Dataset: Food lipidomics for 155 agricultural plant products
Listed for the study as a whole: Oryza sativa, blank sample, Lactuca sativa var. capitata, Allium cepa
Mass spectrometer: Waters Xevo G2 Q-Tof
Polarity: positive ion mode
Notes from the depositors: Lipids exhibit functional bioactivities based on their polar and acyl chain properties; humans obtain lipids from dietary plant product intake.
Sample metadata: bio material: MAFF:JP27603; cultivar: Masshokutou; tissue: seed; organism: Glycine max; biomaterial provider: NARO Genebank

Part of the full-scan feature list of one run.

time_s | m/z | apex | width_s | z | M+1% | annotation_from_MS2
467 | 391.2848 | 5.9e3 | 23 | - | - |
467 | 884.7556 | 4.5e3 | 8 | - | - |
469 | 916.7936 | 2.2e5 | 15 | 1 | 65 | C57H106NO7+
469 | 957.8196 | 1.5e4 | 13 | 1 | 74 |
472 | 946.8105 | 3.5e3 | 13 | - | - |
472 | 911.7625 | 3.4e3 | 17 | 1 | 52 |
474 | 868.7364 | 8.4e5 | 9 | 1 | 59 | TG 52:6, C55H94O6 [M+NH4]+
474 | 909.7653 | 1.9e4 | 11 | - | - |
474 | 984.8168 | 3.7e3 | 9 | 1 | 89 |
476 | 892.7935 | 3.6e4 | 21 | 1 | 73 |
476 | 970.8369 | 6.2e3 | 17 | 1 | 74 |
476 | 948.8543 | 3.9e3 | 13 | - | - |
476 | 878.7265 | 3.7e3 | 8 | - | - |
478 | 894.7535 | 5.5e6 | 10 | 1 | 75 |
478 | 895.1210 | 1.6e5 | 8 | - | - |
478 | 895.6350 | 1.0e5 | 10 | - | - |
478 | 935.7782 | 9.4e4 | 10 | 1 | 67 |
478 | 896.6270 | 7.3e4 | 10 | - | - |
478 | 898.0903 | 4.5e4 | 6 | - | - |
478 | 897.6041 | 2.3e4 | 6 | - | - |
478 | 1010.8347 | 8.3e3 | 8 | 1 | 68 |
478 | 985.6231 | 7.9e3 | 8 | 1 | 54 |
478 | 1024.8517 | 5.2e3 | 13 | 1 | 71 |
478 | 984.6284 | 4.1e3 | 8 | - | - |
480 | 856.7387 | 6.6e4 | 17 | - | - | TG 51:5, C54H94O6 [M+NH4]+
480 | 942.8080 | 7.2e3 | 17 | - | - |
480 | 974.8773 | 4.2e3 | 6 | - | - |
480 | 965.7946 | 4.2e3 | 13 | 1 | 44 |
480 | 830.7216 | 4.1e3 | 6 | 1 | 53 |
480 | 950.7947 | 2.8e3 | 19 | 1 | 64 |
482 | 882.7516 | 1.5e5 | 9 | 1 | 64 | TG 53:6, C56H96O6 [M+NH4]+
482 | 918.8108 | 7.0e4 | 13 | 1 | 63 | C57H108NO7+
482 | 857.7400 | 5.8e4 | 9 | - | - |
482 | 881.7189 | 4.1e4 | 7 | - | - |
482 | 818.7219 | 2.8e4 | 9 | 1 | 58 |
482 | 923.7814 | 1.1e4 | 6 | 1 | 60 |
482 | 960.8355 | 5.1e3 | 11 | 1 | 43 |
482 | 930.8120 | 4.6e3 | 9 | 1 | 67 |
482 | 975.8581 | 2.8e3 | 13 | - | - |
484 | 844.7365 | 3.8e5 | 9 | 1 | 58 | TG 50:4, C53H94O6 [M+NH4]+
484 | 921.7590 | 1.3e4 | 7 | - | - |
484 | 899.6963 | 2.7e3 | 15 | - | - |
487 | 972.8606 | 7.3e3 | 11 | 1 | 68 |
489 | 911.7800 | 6.2e4 | 11 | 1 | 68 | C57H103N2O6+
489 | 908.7678 | 9.6e3 | 21 | - | - |
489 | 946.8404 | 6.4e3 | 15 | - | - |
489 | 987.8424 | 3.3e3 | 13 | - | - |
489 | 891.6820 | 3.1e3 | 7 | 1 | 68 |
491 | 870.7533 | 3.7e6 | 8 | 1 | 61 | TG 52:5, C55H96O6 [M+NH4]+
491 | 871.0747 | 1.3e4 | 8 | - | - |
493 | 895.7350 | 3.4e3 | 17 | - | - |
495 | 896.7704 | 6.0e6 | 11 | 1 | 77 | TG 54:6, C57H98O6 [M+NH4]+
495 | 897.1380 | 2.0e5 | 9 | 1 | 86 |
495 | 897.6509 | 1.1e5 | 13 | 1 | 87 |
495 | 897.9112 | 7.2e4 | 9 | - | - |
495 | 900.1105 | 6.3e4 | 9 | - | - |
495 | 898.3828 | 5.9e4 | 11 | - | - |
495 | 900.3501 | 3.9e4 | 9 | - | - |
495 | 985.6377 | 6.0e3 | 13 | - | - |
495 | 879.7485 | 5.7e3 | 9 | - | - |
495 | 1026.8688 | 4.2e3 | 13 | 1 | 70 |
497 | 937.7958 | 9.5e4 | 13 | 1 | 70 | C59H105N2O6+
497 | 832.7393 | 9.6e3 | 11 | 1 | 65 |
497 | 1012.8503 | 8.0e3 | 13 | 1 | 61 |
497 | 987.6413 | 7.0e3 | 11 | 1 | 52 |
497 | 944.8259 | 5.0e3 | 11 | 1 | 49 |
497 | 966.8065 | 3.9e3 | 13 | - | - |
497 | 952.8300 | 2.5e3 | 13 | - | - |
500 | 820.7380 | 9.5e4 | 7 | 1 | 55 | TG 48:2, C51H94O6 [M+NH4]+
500 | 858.7539 | 8.7e4 | 9 | 1 | 60 | TG 51:4, C54H96O6 [M+NH4]+
502 | 884.7693 | 2.1e5 | 9 | 1 | 62 | TG 53:5, C56H98O6 [M+NH4]+
502 | 922.7868 | 5.8e4 | 9 | 1 | 67 |
502 | 921.8272 | 1.1e4 | 9 | - | - |
502 | 917.6958 | 2.8e3 | 7 | - | - |
502 | 948.8575 | 2.5e3 | 13 | - | - |
504 | 970.8378 | 7.8e3 | 8 | - | - |
504 | 682.6494 | 2.9e3 | 8 | - | - |
506 | 846.7531 | 5.8e5 | 10 | 1 | 57 | TG 50:3, C53H96O6 [M+NH4]+
506 | 910.7851 | 2.7e4 | 8 | - | - |
506 | 1002.8718 | 3.6e3 | 13 | - | - |
508 | 872.7693 | 5.4e6 | 11 | 1 | 72 |
508 | 913.7951 | 8.9e4 | 9 | 1 | 67 |
508 | 988.8533 | 6.6e3 | 9 | 1 | 84 |
508 | 873.2257 | 3.2e3 | 7 | - | - |
513 | 949.7867 | 2.6e3 | 17 | 1 | 44 |
513 | 601.5229 | 2.5e3 | 13 | - | - |
515 | 898.7845 | 6.4e6 | 11 | 1 | 75 | TG 54:5, C57H100O6 [M+NH4]+
515 | 900.1525 | 1.6e5 | 9 | - | - |
515 | 899.6665 | 1.2e5 | 11 | - | - |
515 | 901.1422 | 1.2e5 | 9 | - | - |
515 | 900.3989 | 4.9e4 | 9 | - | - |
515 | 901.3830 | 4.9e4 | 9 | - | - |
515 | 834.7505 | 7.1e3 | 15 | 1 | 41 |
515 | 898.2295 | 4.5e3 | 13 | - | - |
515 | 882.7603 | 4.3e3 | 15 | - | - |
517 | 939.8096 | 9.3e4 | 13 | 1 | 64 |
517 | 899.0421 | 1.1e4 | 13 | - | - |
517 | 898.4455 | 9.2e3 | 11 | - | - |
517 | 987.6548 | 6.5e3 | 13 | - | - |
517 | 1014.8645 | 6.5e3 | 13 | 1 | 75 |
